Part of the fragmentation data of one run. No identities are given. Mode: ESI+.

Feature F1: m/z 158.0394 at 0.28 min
79.022 (100), 80.025 (66), 116.006 (52), 80.021 (24), 107.000 (13), 86.004 (9), 117.004 (7), 63.999 (7), 125.011 (5), 95.010 (4), 76.999 (3), 61.012 (2), 108.995 (2), 107.999 (2), 65.002 (1), 62.015 (1), 64.998 (1), 62.020 (1), 97.995 (1)

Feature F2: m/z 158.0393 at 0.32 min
79.022 (100), 80.026 (67), 116.006 (28), 80.021 (21), 107.001 (8), 63.999 (6), 86.004 (5), 117.004 (4), 125.011 (3), 95.010 (2), 61.012 (2), 64.998 (1), 108.995 (1), 76.999 (1), 62.015 (1)

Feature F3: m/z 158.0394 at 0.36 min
79.022 (100), 80.026 (63), 116.006 (33), 80.021 (22), 107.001 (8), 63.999 (6), 86.004 (5), 125.011 (4), 117.004 (3), 61.012 (2), 76.999 (1), 95.010 (1), 65.002 (1), 62.020 (1), 97.995 (1)

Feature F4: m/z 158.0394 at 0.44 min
79.022 (100), 80.025 (69), 116.006 (45), 80.021 (23), 107.001 (11), 117.004 (6), 63.999 (6), 86.004 (6), 125.011 (4), 76.999 (3), 95.010 (2), 61.012 (2), 108.995 (1), 97.995 (1), 64.998 (1), 62.015 (1)

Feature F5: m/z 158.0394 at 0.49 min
79.022 (100), 80.025 (68), 116.006 (42), 80.021 (22), 107.001 (10), 86.004 (9), 125.011 (6), 63.999 (6), 117.004 (5), 95.010 (3), 76.999 (2), 108.995 (2), 61.012 (2), 62.015 (1), 65.002 (1), 64.998 (1), 107.999 (1)

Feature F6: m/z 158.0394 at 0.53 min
79.022 (100), 80.025 (69), 116.006 (34), 80.021 (23), 107.001 (8), 86.004 (6), 63.999 (6), 117.004 (4), 125.011 (3), 95.010 (2), 76.999 (2), 61.012 (2), 108.996 (1), 107.999 (1), 64.998 (1), 62.015 (1), 65.002 (1)

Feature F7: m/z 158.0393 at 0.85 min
116.006 (100), 79.022 (97), 80.025 (61), 107.000 (29), 80.021 (21), 86.004 (17), 117.003 (13), 125.011 (10), 95.009 (6), 63.999 (5), 76.999 (4), 108.995 (4), 107.998 (3), 61.012 (2), 97.995 (2), 56.966 (1), 62.015 (1), 126.009 (1), 120.002 (1), 65.002 (1), 118.000 (1)

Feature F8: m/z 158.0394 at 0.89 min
116.006 (100), 79.022 (85), 80.025 (58), 107.001 (32), 80.021 (19), 86.004 (18), 117.003 (14), 125.011 (9), 95.010 (7), 76.999 (6), 108.996 (5), 63.999 (5), 107.998 (4), 97.995 (2), 56.966 (2), 120.002 (2), 61.012 (2), 118.000 (2), 107.990 (1), 65.002 (1), 126.009 (1), 87.002 (1), 146.007 (1)

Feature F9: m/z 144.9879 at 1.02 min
62.019 (100), 123.992 (63), 79.022 (63), 114.987 (53), 134.920 (53), 61.012 (9), 116.910 (9), 121.966 (7), 90.948 (6), 100.076 (6), 72.938 (5), 70.959 (5), 100.113 (4), 105.981 (3), 71.930 (3), 122.019 (3), 63.999 (3), 115.982 (2), 63.023 (2), 89.940 (1), 55.935 (1), 137.943 (1), 116.981 (1)

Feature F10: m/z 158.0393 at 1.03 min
116.006 (100), 79.022 (65), 80.025 (43), 107.000 (29), 86.004 (18), 80.021 (14), 117.003 (13), 125.011 (10), 95.010 (6), 76.999 (5), 107.998 (4), 108.995 (4), 63.999 (3), 97.995 (3), 125.003 (3), 120.002 (2), 56.966 (2), 61.012 (2), 107.990 (1), 126.009 (1), 137.002 (1), 146.007 (1), 67.994 (1), 62.991 (1)

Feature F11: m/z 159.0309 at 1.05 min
79.022 (100), 81.018 (96), 128.951 (13), 55.935 (13), 116.006 (11), 117.004 (7), 146.961 (7), 135.945 (6), 72.938 (5), 153.956 (5), 63.999 (4), 118.002 (4), 65.995 (4), 107.000 (4), 90.948 (3), 125.962 (3), 108.996 (2), 61.012 (2), 63.007 (2), 86.004 (2), 107.998 (2), 107.951 (2), 89.941 (2)

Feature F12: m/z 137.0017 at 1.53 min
116.006 (100), 86.004 (42), 107.000 (30), 95.009 (15), 76.999 (13), 125.011 (11), 120.002 (4), 108.996 (4), 97.995 (2), 79.022 (2), 107.990 (2), 95.086 (2), 81.070 (2), 56.966 (1)

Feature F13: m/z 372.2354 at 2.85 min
372.235 (100), 95.049 (14), 156.138 (9), 131.086 (9), 341.753 (9), 119.085 (8), 105.070 (7)

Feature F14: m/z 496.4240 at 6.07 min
89.061 (100), 283.176 (93), 133.086 (46), 177.113 (14), 496.421 (9), 479.398 (8), 239.150 (4), 195.124 (4), 461.364 (3), 107.071 (1), 177.092 (1), 71.087 (1), 87.045 (1), 443.353 (1), 57.071 (1), 85.102 (1)

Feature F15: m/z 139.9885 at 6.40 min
116.972 (100), 74.097 (95), 57.936 (18), 114.090 (15), 99.056 (9), 98.962 (4), 96.079 (2), 139.988 (1), 98.985 (1), 91.979 (1)

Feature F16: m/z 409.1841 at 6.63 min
172.116 (100), 57.071 (74), 116.053 (69), 59.991 (22), 71.087 (20), 85.102 (16), 204.087 (15), 165.091 (14), 151.076 (11), 177.091 (11), 55.055 (6), 163.076 (6), 89.043 (6), 378.863 (4), 378.904 (4), 179.107 (3), 107.086 (3), 195.122 (3), 109.102 (3), 191.107 (3), 128.144 (2), 121.102 (2), 89.060 (2), 265.180 (2), 123.117 (2), 205.123 (2), 95.086 (2), 187.112 (2)

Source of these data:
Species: Euonymus indicus
Instrument: Q Exactive
Run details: material: leaves; extract: ethyl acetate (100%); method: Q Exactive, reverse phase C18, ESI positive
Study: sdiv ecometabolomics toydataset
